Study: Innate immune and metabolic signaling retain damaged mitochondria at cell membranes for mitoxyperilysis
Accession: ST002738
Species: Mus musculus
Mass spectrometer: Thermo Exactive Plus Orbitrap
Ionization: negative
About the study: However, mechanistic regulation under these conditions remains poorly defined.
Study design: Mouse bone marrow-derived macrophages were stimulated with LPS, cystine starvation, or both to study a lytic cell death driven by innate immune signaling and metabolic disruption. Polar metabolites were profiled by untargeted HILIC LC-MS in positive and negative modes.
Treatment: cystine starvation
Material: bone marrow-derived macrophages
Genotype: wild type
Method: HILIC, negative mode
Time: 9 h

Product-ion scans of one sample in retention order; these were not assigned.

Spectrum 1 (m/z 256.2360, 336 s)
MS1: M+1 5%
61.9878 1
256.2364 100

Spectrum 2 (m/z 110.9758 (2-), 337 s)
79.9571 8
80.9650 2
95.9522 2
110.9758 100

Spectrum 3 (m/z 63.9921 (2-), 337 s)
63.9620 4
63.9921 100

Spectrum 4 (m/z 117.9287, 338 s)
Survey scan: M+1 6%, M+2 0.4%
100.9259 10
117.9288 100

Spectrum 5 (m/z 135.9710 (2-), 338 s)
80.9650 7
105.9605 2
109.9421 22
135.9711 100

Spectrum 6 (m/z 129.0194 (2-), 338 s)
57.0339 5
59.0132 5
85.0293 100
85.0656 9
91.6330 5
111.0453 13
129.0195 13

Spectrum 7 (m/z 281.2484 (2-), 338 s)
158.7414 1
281.2486 100

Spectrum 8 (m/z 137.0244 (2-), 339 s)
79.9570 6
93.0345 97
137.0245 100

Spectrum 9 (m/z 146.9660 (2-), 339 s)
61.9878 100

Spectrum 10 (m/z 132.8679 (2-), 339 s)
75.0084 1
80.1803 1
85.0293 5
89.7670 1
91.6331 1
96.1260 1
109.7216 1
132.8679 100
138.9628 1
141.2408 1

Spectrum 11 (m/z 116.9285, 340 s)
73.0292 1
99.9258 11
116.9286 100

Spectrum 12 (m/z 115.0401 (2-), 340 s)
71.0135 7
71.0498 100
97.0295 14
97.9313 6
115.0401 62

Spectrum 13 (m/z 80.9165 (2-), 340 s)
80.9166 100
80.9649 1

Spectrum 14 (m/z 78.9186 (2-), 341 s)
63.9619 1
78.9186 100

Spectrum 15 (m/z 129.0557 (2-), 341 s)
59.0132 5
85.0293 100
85.0657 7
111.0452 11
129.0558 66

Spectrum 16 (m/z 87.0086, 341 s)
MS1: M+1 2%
53.7585 8
55.5635 8
61.6961 9
63.8275 8
66.4982 8
69.8619 8
70.4039 8
87.0086 100

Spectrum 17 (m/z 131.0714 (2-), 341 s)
59.0132 5
68.9978 3
71.0498 7
73.0291 8
85.0657 38
87.0450 33
95.0501 2
113.0609 33
129.0557 3
131.0715 100

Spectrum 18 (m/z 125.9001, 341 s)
56.9799 5
57.9752 4
83.9910 1
125.8999 100

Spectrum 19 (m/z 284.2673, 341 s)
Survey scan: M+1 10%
67.0952 1
99.9082 1
127.8497 1
237.0180 1
238.9210 1
250.0991 1
284.2678 100

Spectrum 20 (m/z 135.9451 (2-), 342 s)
80.9649 34
105.9605 13
109.9421 84
135.9452 100

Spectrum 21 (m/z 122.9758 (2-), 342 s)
64.9698 2
79.9571 55
94.9808 52
122.9758 100

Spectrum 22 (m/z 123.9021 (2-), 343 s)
79.9570 1
123.9021 100

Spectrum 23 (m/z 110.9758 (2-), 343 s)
79.9571 10
91.6331 1
95.9522 2
110.9758 100

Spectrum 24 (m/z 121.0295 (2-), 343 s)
71.9176 1
76.9486 1
76.9699 1
78.7739 1
83.3011 1
88.1891 1
109.8620 1
114.6662 1
121.0296 100
123.1616 1

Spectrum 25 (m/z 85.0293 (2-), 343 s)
56.9546 5
61.2542 4
65.3295 5
68.9559 5
76.1956 5
76.9473 5
82.0573 5
85.0293 100
88.0285 5
91.6324 5

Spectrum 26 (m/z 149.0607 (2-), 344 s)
61.9878 6
63.9921 5
65.7912 4
91.6335 6
96.2419 4
105.0710 100
108.8499 5
145.2102 4
149.0608 94
156.2048 4

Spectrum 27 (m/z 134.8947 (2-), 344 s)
74.4316 1
79.7609 1
87.8390 1
107.8608 1
108.0057 1
120.3942 1
134.8947 100
140.8936 1
149.7007 1
151.2290 1

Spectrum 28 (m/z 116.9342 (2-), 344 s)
99.9258 100

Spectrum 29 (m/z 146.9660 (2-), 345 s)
61.9878 100

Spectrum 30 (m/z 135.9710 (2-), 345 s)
80.9649 6
105.9605 3
109.9421 13
135.9711 100

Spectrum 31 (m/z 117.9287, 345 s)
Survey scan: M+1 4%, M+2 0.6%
100.9259 9
117.9288 100

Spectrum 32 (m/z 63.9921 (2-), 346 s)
63.9620 1
63.9921 100

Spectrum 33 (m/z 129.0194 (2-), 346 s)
85.0293 100
85.0656 6
129.0193 16

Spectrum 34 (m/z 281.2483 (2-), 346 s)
81.8530 1
82.7906 1
91.6339 2
154.3285 1
221.3474 1
234.3269 1
245.1918 1
281.2485 100
293.5570 1
300.3450 1

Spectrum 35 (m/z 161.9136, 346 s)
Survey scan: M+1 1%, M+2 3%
115.9208 100
161.9138 30

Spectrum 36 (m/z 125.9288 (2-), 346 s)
56.9798 7
57.9750 3
97.9966 3
125.9289 100

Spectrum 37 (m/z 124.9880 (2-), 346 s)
81.9529 16
96.9766 20
96.9931 94
124.9880 100

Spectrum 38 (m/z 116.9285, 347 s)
73.0292 1
99.9258 11
116.9286 100

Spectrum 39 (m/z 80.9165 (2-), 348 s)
80.9166 100

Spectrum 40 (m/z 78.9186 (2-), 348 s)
78.9186 100

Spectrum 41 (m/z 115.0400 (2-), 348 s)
71.0135 4
71.0498 100
97.0295 14
115.0401 61

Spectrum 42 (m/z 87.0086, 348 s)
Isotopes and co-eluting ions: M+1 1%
50.8504 13
69.2900 12
69.3976 13
72.1155 13
73.0252 14
73.1716 15
84.6724 13
87.0085 100

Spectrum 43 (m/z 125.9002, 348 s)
56.9798 1
57.9751 1
76.9601 1
91.0192 1
97.9964 1
108.0315 1
125.8999 100

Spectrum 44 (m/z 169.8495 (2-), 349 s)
73.9981 1
78.9186 5
80.9166 12
90.9852 1
104.0663 1
112.0882 1
126.0021 1
132.8675 1
134.8651 2
169.8497 100

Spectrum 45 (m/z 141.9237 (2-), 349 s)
99.9258 100
109.9340 60
141.9239 30

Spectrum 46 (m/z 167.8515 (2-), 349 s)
71.6502 1
78.9186 22
91.6332 1
109.2481 1
121.2570 1
132.8680 2
133.1057 1
157.8175 1
162.5321 1
167.8517 100

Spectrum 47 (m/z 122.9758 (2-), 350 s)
64.9698 2
79.9571 53
94.9808 49
122.9759 100

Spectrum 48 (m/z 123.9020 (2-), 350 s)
79.9571 1
91.6333 1
123.9021 100
141.2484 1
142.5870 1

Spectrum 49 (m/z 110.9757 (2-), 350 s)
79.9571 9
80.9649 1
95.9344 1
95.9521 3
110.9758 100

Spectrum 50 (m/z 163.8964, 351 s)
61.9879 44
78.9186 100
117.9193 4
163.8967 23

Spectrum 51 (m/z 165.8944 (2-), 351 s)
61.9878 48
80.9166 100
165.8945 21

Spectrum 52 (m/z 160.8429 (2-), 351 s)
78.9186 100
80.9166 100
123.9022 9
125.9002 13
160.8432 44

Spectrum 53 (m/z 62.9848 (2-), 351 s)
62.9849 100
62.9921 34

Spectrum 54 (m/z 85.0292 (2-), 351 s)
50.1410 10
51.3343 11
53.9249 10
57.4063 11
67.7961 13
85.0292 100
91.6319 26
91.6341 19
92.1565 12
94.5997 15

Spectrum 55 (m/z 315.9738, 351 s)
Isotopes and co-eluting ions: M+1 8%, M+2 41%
78.9186 100
80.9166 79
103.0561 14
160.8431 67
257.8821 17

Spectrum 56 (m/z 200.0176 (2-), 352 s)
61.9878 100
184.6466 5
185.1382 4

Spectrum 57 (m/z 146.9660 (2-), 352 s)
61.9879 100

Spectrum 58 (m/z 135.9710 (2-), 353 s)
80.9649 8
105.9605 2
109.9420 7
135.9711 100

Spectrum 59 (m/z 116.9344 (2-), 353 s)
99.9258 100

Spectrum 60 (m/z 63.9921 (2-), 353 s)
63.9620 1
63.9921 100

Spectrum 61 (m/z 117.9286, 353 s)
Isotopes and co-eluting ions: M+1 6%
56.9303 1
69.0015 1
100.9259 10
117.9288 100

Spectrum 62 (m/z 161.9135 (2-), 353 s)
80.9165 8
115.9207 100
161.9136 30

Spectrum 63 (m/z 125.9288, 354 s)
60.8976 1
78.9547 1
125.9289 100

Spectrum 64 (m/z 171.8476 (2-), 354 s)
70.6040 2
80.9165 20
91.6317 2
96.2334 2
110.4002 2
123.0121 2
132.4185 2
167.5018 2
171.8479 100
186.5818 2

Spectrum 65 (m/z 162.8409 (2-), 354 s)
80.9166 100
116.9210 6
162.8412 24

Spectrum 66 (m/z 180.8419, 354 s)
50.9271 1
78.9186 21
80.9164 6
87.0629 1
87.1056 1
96.9600 1
99.9258 7
147.1407 2
155.1086 2
180.8422 100

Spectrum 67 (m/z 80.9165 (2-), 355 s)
80.9166 100

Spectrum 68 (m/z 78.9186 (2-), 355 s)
78.9186 100

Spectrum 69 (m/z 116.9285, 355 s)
99.9258 10
116.9286 100

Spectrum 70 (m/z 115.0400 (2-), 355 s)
71.0498 100
97.0295 14
115.0401 64

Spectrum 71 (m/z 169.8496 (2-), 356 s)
78.9186 6
80.9166 12
169.8497 100

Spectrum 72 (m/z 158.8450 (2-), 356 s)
78.9186 100
99.9257 5
114.9493 15
116.9286 43
123.9020 8
158.8451 24

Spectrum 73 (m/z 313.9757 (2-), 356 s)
61.0901 8
78.9186 100
91.6327 41
132.8154 8
151.1050 9
156.0765 9
158.8450 17
241.8157 9
253.7129 10
294.1143 9

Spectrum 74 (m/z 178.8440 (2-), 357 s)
64.4134 1
78.9185 3
99.9258 10
113.7206 1
136.9233 1
149.6958 2
168.6946 1
176.5177 1
178.8443 100
195.2279 2

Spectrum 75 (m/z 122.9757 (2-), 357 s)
79.9571 58
94.9808 49
122.9758 100

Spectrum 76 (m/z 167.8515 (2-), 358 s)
63.4365 1
78.9186 15
91.6323 1
167.8517 100

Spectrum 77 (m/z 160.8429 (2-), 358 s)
78.9186 100
80.9166 93
160.8431 50

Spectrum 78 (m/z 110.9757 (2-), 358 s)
57.9789 1
58.4907 1
79.9571 7
80.9649 1
89.6455 1
95.9522 4
110.9758 100
112.5756 1
112.6530 1
124.8064 1

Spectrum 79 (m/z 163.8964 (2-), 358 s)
61.9878 42
78.9186 100
163.8967 20

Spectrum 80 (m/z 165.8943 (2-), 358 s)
61.9878 44
80.9166 100
91.6328 6
165.8945 20

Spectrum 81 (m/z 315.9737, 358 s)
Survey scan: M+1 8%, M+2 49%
78.9186 90
80.9166 94
90.9845 12
103.0593 9
116.8624 10
117.0993 10
118.1448 9
160.8431 100
174.2136 10
275.8338 13

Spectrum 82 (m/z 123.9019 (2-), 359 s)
72.2857 1
79.9571 3
91.6313 1
91.6339 1
94.9807 1
95.9803 1
95.9842 1
111.0864 1
123.9021 100
127.8796 1

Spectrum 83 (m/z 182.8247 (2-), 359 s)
52.8269 3
71.6014 3
73.4934 3
78.9186 37
80.9166 32
96.1278 3
102.2198 4
128.6505 4
146.2487 3
182.8250 100

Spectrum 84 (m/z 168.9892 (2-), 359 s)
78.9186 27
80.9166 88
82.9956 12
83.2939 11
123.0141 12
133.5260 11
135.0546 12
154.4138 12
168.9897 100
180.2546 12

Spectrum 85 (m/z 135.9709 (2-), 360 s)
79.9570 1
80.9650 6
105.9604 2
109.9420 8
135.9711 100

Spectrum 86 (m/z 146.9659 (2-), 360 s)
61.9878 100

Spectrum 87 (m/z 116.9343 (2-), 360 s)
99.9258 74
116.9343 100

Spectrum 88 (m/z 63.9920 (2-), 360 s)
63.9921 100

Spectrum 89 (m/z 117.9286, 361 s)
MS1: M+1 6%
58.9137 1
100.9260 11
117.9287 100

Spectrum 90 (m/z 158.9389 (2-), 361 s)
78.9186 95
99.9257 20
114.9493 49
116.9286 100
123.9021 41
158.9393 38
161.0197 4

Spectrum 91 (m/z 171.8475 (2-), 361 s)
56.2756 2
62.6303 2
66.3904 2
80.9166 18
128.4258 2
151.3287 2
171.8479 100
191.9671 2
193.7976 2
194.8170 3

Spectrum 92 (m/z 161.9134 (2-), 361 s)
115.9208 100
161.9137 39

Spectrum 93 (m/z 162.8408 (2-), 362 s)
61.9878 5
80.9166 100
116.9209 13
162.8411 22

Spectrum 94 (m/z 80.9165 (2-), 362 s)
80.9166 100

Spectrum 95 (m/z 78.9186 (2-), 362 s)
78.9186 100

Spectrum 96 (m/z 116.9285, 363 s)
99.9258 11
116.9286 100

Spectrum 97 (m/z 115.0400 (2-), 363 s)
71.0135 5
71.0498 100
97.0295 16
115.0401 64

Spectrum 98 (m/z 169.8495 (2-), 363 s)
52.8359 1
59.1570 1
78.9186 5
78.9735 1
80.9166 10
111.9878 1
134.8651 1
159.7564 1
169.8498 100
171.4749 1

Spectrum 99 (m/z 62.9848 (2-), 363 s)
62.9849 100
62.9921 35

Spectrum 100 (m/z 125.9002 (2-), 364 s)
69.3826 1
73.7063 1
74.2358 1
74.7595 1
80.2751 1
91.6347 1
113.6154 1
118.2971 1
122.8477 1
125.8999 100
